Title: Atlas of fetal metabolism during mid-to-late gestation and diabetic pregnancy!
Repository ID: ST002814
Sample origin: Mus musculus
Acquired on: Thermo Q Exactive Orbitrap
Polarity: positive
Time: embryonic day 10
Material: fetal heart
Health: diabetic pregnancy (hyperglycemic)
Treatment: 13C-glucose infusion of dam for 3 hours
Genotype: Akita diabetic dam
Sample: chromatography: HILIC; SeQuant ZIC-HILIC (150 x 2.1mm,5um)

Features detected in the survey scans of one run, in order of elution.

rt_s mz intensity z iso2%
1052 268.8939 2.6e4 - -
1052 226.9370 2.6e4 1 -
1052 422.8650 1.1e4 - -
1052 306.9288 6.8e3 - -
1052 298.9225 5.0e3 - -
1052 280.9120 4.8e3 - -
1055 142.9485 5.0e4 - -
1055 164.9305 3.3e4 - -
1055 406.8883 1.1e4 - -
1055 184.9618 9.4e3 - -
1055 340.0415 4.9e3 - -
1055 216.1603 4.1e3 - -
1055 462.8589 4.0e3 - -
1059 120.9728 5.2e4 - -
1059 212.0138 2.2e4 - -
1059 328.9106 5.8e3 - -
1059 79.0037 5.6e3 - -
1059 358.8797 4.2e3 - -
1059 101.0717 4.0e3 - -
1063 218.9492 2.6e4 - -
1063 262.9386 8.9e3 - -
1066 202.9222 7.4e4 - -
1066 362.8984 1.3e4 - -
1066 188.9421 8.8e3 - -
1066 238.8992 5.3e3 - -
1066 175.1195 5.0e3 - -
1066 524.8584 4.5e3 - -
1066 264.9341 4.3e3 - -
1066 271.2272 3.9e3 - -
1066 262.2384 3.9e3 - -
1066 179.1071 3.8e3 - -
1066 159.1023 3.6e3 - -
1070 278.9286 5.6e3 - -
1070 215.0769 5.2e3 - -
1074 220.9258 1.0e4 - -
1074 284.9205 4.5e3 - -
1074 476.8536 4.5e3 - -
1074 297.7029 4.4e3 - -
1074 183.1022 4.1e3 - -
1077 203.9562 3.9e4 - -
1077 212.1062 1.9e4 - -
1081 296.9266 2.9e4 - -
1081 133.0976 7.1e3 - -
1081 240.9195 5.7e3 - -
1081 458.8868 5.2e3 - -
1081 367.9120 4.0e3 - -
1081 424.8607 3.7e3 - -
1081 149.0603 3.6e3 - -
1084 212.1298 2.4e4 - -
1084 340.9163 2.2e4 - -
1084 212.0531 7.6e3 - -
1084 338.8949 4.1e3 - -
1084 198.0172 4.0e3 - -
1084 187.1336 3.8e3 - -
1084 354.0362 3.8e3 - -
1088 212.0634 2.3e4 - -
1088 214.1806 4.1e3 - -
1092 437.8994 7.2e3 - -
1092 126.0780 6.1e3 - -
1092 222.9215 5.7e3 - -
1092 244.9339 4.9e3 - -
1092 536.8648 4.6e3 - -
1095 223.9549 9.3e3 - -
1095 384.9060 8.1e3 - -
1095 89.0717 4.3e3 - -
1095 168.0694 4.0e3 - -
1095 355.9464 3.7e3 - -
1099 112.0764 3.6e3 - -
1102 212.0605 2.1e4 - -
1102 126.0531 6.1e3 - -
1102 258.9291 5.5e3 - -
1102 315.1499 3.8e3 - -
1102 230.1752 3.7e3 - -
1102 111.0811 3.6e3 - -
1106 165.0710 4.5e3 - -
1106 405.2005 4.1e3 - -
1110 217.9506 1.4e4 - -
1110 121.9736 6.2e3 - -
1110 140.9594 4.9e3 - -
1113 400.8830 6.0e3 - -
1117 212.1266 1.6e4 - -
1117 239.9329 9.0e3 - -
1117 80.0215 5.2e3 - -
1117 375.9038 4.4e3 - -
1120 201.9733 7.7e3 - -
1120 224.9416 4.3e3 - -
1120 113.0716 3.9e3 - -
1124 212.0530 8.8e3 - -
1124 221.0173 8.0e3 - -
1124 79.0034 5.1e3 - -
1124 262.1441 4.1e3 - -
1128 219.9833 4.1e4 - -
1128 212.1055 1.8e4 - -
1128 144.0433 7.5e3 - -
1128 79.0298 6.2e3 - -
1128 454.8702 5.4e3 - -
1128 419.8936 5.1e3 - -
1128 271.2272 3.9e3 - -
1135 148.0971 5.0e3 - -
1135 212.1122 3.9e3 - -
1139 394.9689 5.2e3 - -
1139 139.0758 3.8e3 - -
1142 201.1130 4.6e3 - -
1142 215.1581 3.7e3 - -
1150 180.9400 5.6e3 - -
1150 212.0754 5.1e3 - -
1150 216.1602 3.6e3 - -
1153 240.0483 1.7e4 - -
1153 271.1438 1.5e4 - -
1153 379.8998 4.8e3 - -
1157 143.0400 1.4e5 - -
1157 198.0015 4.5e4 - -
1157 297.9606 3.5e4 - -
1157 332.1859 4.6e3 - -
1157 112.0763 4.1e3 - -
1157 405.2000 4.0e3 - -
1157 334.8739 3.7e3 - -
1164 284.2952 4.2e3 - -
1168 319.9299 5.0e3 - -
1168 200.9513 4.9e3 - -
1171 223.9808 6.3e3 - -
1175 300.9236 1.5e4 - -
1182 257.9680 9.8e3 - -
1186 188.1762 2.1e4 - -
1186 359.9226 9.0e3 - -
1186 348.9784 4.6e3 - -
1186 243.0001 4.6e3 - -
1186 200.1286 4.4e3 - -
1186 149.0602 4.1e3 - -
1189 275.9786 7.4e3 - -
1189 204.1602 5.1e3 - -
1193 212.0914 4.0e4 - -
1193 79.0144 6.4e3 - -
1196 335.9075 6.8e3 - -
1196 299.9571 4.9e3 - -
1196 313.9340 3.7e3 - -
1200 212.0116 1.8e4 - -
1200 360.9029 5.7e3 - -
1200 331.9448 5.2e3 - -
1203 343.8952 4.2e3 - -
1207 212.0618 2.4e4 - -
1207 179.0109 4.8e3 - -
1207 191.1109 4.1e3 - -
1207 198.1495 4.1e3 - -
1207 197.1539 4.0e3 - -
1207 183.1022 3.9e3 - -
1207 188.0924 3.9e3 - -
1210 212.1050 1.9e4 - -
1214 195.9833 4.3e4 - -
1214 162.0710 2.3e4 - -
1214 203.0071 1.4e4 - -
1214 321.9132 6.8e3 - -
1214 202.9187 5.3e3 - -
1214 187.1333 4.0e3 - -
1217 274.9445 2.6e4 - -
1217 538.8407 6.8e3 - -
1217 140.9595 4.3e3 - -
1217 237.0017 3.9e3 - -
1221 199.0146 4.2e3 - -
1224 161.0505 4.7e3 - -
1224 161.0369 4.2e3 - -
1224 171.9598 4.2e3 - -
1224 298.9599 4.1e3 - -
1224 375.9038 3.8e3 - -
1228 277.9579 1.5e4 - -
1228 222.9467 9.7e3 - -
1228 174.1606 5.3e3 - -
1228 413.8850 4.1e3 - -
1228 215.1580 3.9e3 - -
1228 156.1387 3.6e3 - -
1231 143.0113 4.4e3 - -
1235 347.9819 5.8e3 - -
1235 216.1964 3.8e3 - -
1239 273.9605 7.3e4 - -
1239 196.9674 1.8e4 - -
1239 274.9599 8.8e3 - -
1239 140.0216 7.0e3 - -
1239 183.1022 3.9e3 - -
1242 432.8881 5.1e3 - -
1242 99.0560 4.0e3 - -
1245 178.9692 1.5e4 - -
1245 212.0522 9.8e3 - -
1249 220.1780 4.3e3 - -
1252 180.0449 2.6e4 - -
1252 180.0032 9.7e3 - -
1252 102.0136 7.6e3 - -
1252 295.0096 4.8e3 - -
1252 175.9904 4.7e3 - -
1252 216.1602 4.3e3 - -
1252 347.9663 3.9e3 - -
1252 178.0997 3.8e3 - -
1256 174.9475 4.8e3 - -
1256 252.9913 3.9e3 - -
1259 120.0242 1.9e4 - -
1259 463.1476 4.1e3 - -
1263 199.9967 2.1e4 - -
1263 199.9806 1.3e4 - -
1263 174.0138 7.7e3 - -
1263 253.9673 4.7e3 - -
1263 390.0135 4.6e3 - -
